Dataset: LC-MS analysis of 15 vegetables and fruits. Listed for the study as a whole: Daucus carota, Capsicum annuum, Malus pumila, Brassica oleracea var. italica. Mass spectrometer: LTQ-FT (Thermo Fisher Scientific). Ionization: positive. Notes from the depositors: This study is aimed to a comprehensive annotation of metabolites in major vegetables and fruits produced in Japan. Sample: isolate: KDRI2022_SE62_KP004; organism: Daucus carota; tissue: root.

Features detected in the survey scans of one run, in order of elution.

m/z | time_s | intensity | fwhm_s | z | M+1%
369.117 | 3282 | 2.0e4 | 15 | - | -
585.157 | 3282 | 1.8e4 | 19 | - | -
601.130 | 3282 | 1.3e4 | 19 | - | -
236.092 | 3282 | 5.2e3 | 49 | - | -
371.223 | 3282 | 4.4e3 | 37 | - | -
532.153 | 3282 | 4.1e3 | 23 | - | -
600.294 | 3287 | 6.3e4 | 16 | 1 | 35
279.160 | 3287 | 4.0e3 | 24 | - | -
336.142 | 3296 | 1.3e4 | 12 | - | -
846.063 | 3296 | 6.2e3 | 36 | - | -
743.203 | 3299 | 1.0e4 | 530 | - | -
145.049 | 3299 | 5.3e3 | 109 | - | -
751.782 | 3299 | 5.3e3 | 20 | - | -
582.247 | 3303 | 4.2e4 | 15 | 1 | 35
959.671 | 3303 | 9.6e3 | 217 | - | -
392.285 | 3303 | 6.6e3 | 74 | - | -
561.141 | 3303 | 5.9e3 | 34 | - | -
581.063 | 3303 | 3.7e3 | 32 | - | -
327.270 | 3303 | 3.0e3 | 23 | - | -
843.094 | 3307 | 1.4e4 | 87 | - | -
562.949 | 3307 | 5.3e3 | 34 | - | -
199.988 | 3307 | 5.1e3 | 76 | - | -
357.118 | 3311 | 3.6e4 | 19 | 1 | 22
572.127 | 3311 | 7.1e3 | 15 | - | -
566.250 | 3311 | 5.9e3 | 27 | - | -
319.283 | 3311 | 3.6e3 | 49 | - | -
550.192 | 3315 | 3.0e4 | 19 | - | -
555.147 | 3315 | 2.3e4 | 19 | - | -
339.107 | 3315 | 1.6e4 | 15 | - | -
393.081 | 3315 | 1.1e4 | 15 | - | -
846.077 | 3315 | 5.2e3 | 31 | - | -
529.191 | 3318 | 3.4e4 | 15 | - | -
546.215 | 3318 | 1.3e4 | 15 | - | -
749.427 | 3318 | 3.8e3 | 26 | - | -
967.423 | 3322 | 9.3e3 | 39 | - | -
1122.360 | 3322 | 6.3e3 | 34 | - | -
962.245 | 3326 | 1.1e4 | 31 | - | -
195.065 | 3326 | 4.2e3 | 34 | - | -
549.160 | 3334 | 4.7e4 | 21 | - | -
485.236 | 3334 | 9.9e3 | 20 | - | -
520.274 | 3334 | 9.6e3 | 27 | - | -
889.235 | 3334 | 8.0e3 | 84 | - | -
265.118 | 3334 | 2.6e3 | 20 | - | -
439.136 | 3338 | 7.3e4 | 27 | 1 | 21
423.162 | 3338 | 4.8e4 | 23 | 1 | 23
543.273 | 3338 | 2.6e4 | 20 | - | -
362.016 | 3338 | 1.0e4 | 16 | - | -
446.237 | 3338 | 8.6e3 | 16 | - | -
581.150 | 3338 | 8.3e3 | 148 | - | -
600.259 | 3338 | 7.2e3 | 17 | - | -
751.768 | 3338 | 6.5e3 | 53 | - | -
355.228 | 3338 | 4.9e3 | 140 | - | -
455.100 | 3343 | 1.6e4 | 22 | - | -
359.260 | 3343 | 3.8e3 | 47 | - | -
672.210 | 3347 | 3.7e4 | 15 | 1 | 69
920.251 | 3347 | 3.0e4 | 695 | 1 | 39
612.645 | 3347 | 1.6e4 | 514 | - | -
904.256 | 3347 | 1.1e4 | 16 | - | -
967.412 | 3347 | 8.8e3 | 105 | - | -
906.274 | 3350 | 3.6e4 | 16 | 1 | 46
525.228 | 3350 | 1.1e4 | 28 | - | -
412.179 | 3350 | 1.0e4 | 15 | - | -
565.227 | 3353 | 4.0e4 | 16 | 1 | 27
847.065 | 3353 | 6.8e3 | 25 | - | -
787.279 | 3356 | 2.7e4 | 18 | 1 | 43
604.165 | 3356 | 1.7e4 | 44 | 1 | 37
363.070 | 3356 | 1.4e4 | 25 | - | -
572.229 | 3359 | 6.0e3 | 32 | - | -
563.175 | 3362 | 1.2e4 | 15 | - | -
575.175 | 3365 | 3.1e4 | 28 | 1 | 45
889.239 | 3373 | 9.5e3 | 84 | - | -
393.080 | 3373 | 9.4e3 | 18 | - | -
396.184 | 3378 | 6.3e3 | 17 | - | -
287.221 | 3378 | 6.3e3 | 35 | - | -
265.118 | 3378 | 4.7e3 | 21 | - | -
582.246 | 3382 | 2.3e4 | 20 | - | -
584.263 | 3382 | 1.2e4 | 25 | - | -
738.204 | 3382 | 6.7e3 | 17 | - | -
565.155 | 3386 | 1.1e4 | 15 | - | -
525.230 | 3386 | 7.9e3 | 15 | - | -
369.097 | 3386 | 6.0e3 | 20 | - | -
613.710 | 3390 | 1.5e4 | 39 | - | -
638.287 | 3390 | 1.1e4 | 15 | - | -
921.249 | 3390 | 1.0e4 | 25 | - | -
751.773 | 3390 | 6.1e3 | 51 | - | -
600.254 | 3390 | 5.6e3 | 43 | - | -
748.642 | 3397 | 1.2e4 | 43 | - | -
723.335 | 3397 | 1.1e4 | 15 | - | -
736.463 | 3401 | 5.9e3 | 44 | - | -
373.241 | 3401 | 3.2e3 | 31 | - | -
545.165 | 3405 | 5.8e4 | 27 | - | -
199.029 | 3408 | 7.5e3 | 284 | - | -
652.072 | 3408 | 7.4e3 | 22 | - | -
232.136 | 3408 | 7.0e3 | 27 | - | -
579.111 | 3412 | 1.3e4 | 26 | - | -
595.083 | 3412 | 8.8e3 | 26 | - | -
195.065 | 3412 | 4.5e3 | 38 | - | -
371.224 | 3417 | 5.5e3 | 104 | - | -
839.162 | 3420 | 6.3e3 | 64 | - | -
745.542 | 3420 | 4.6e3 | 28 | - | -
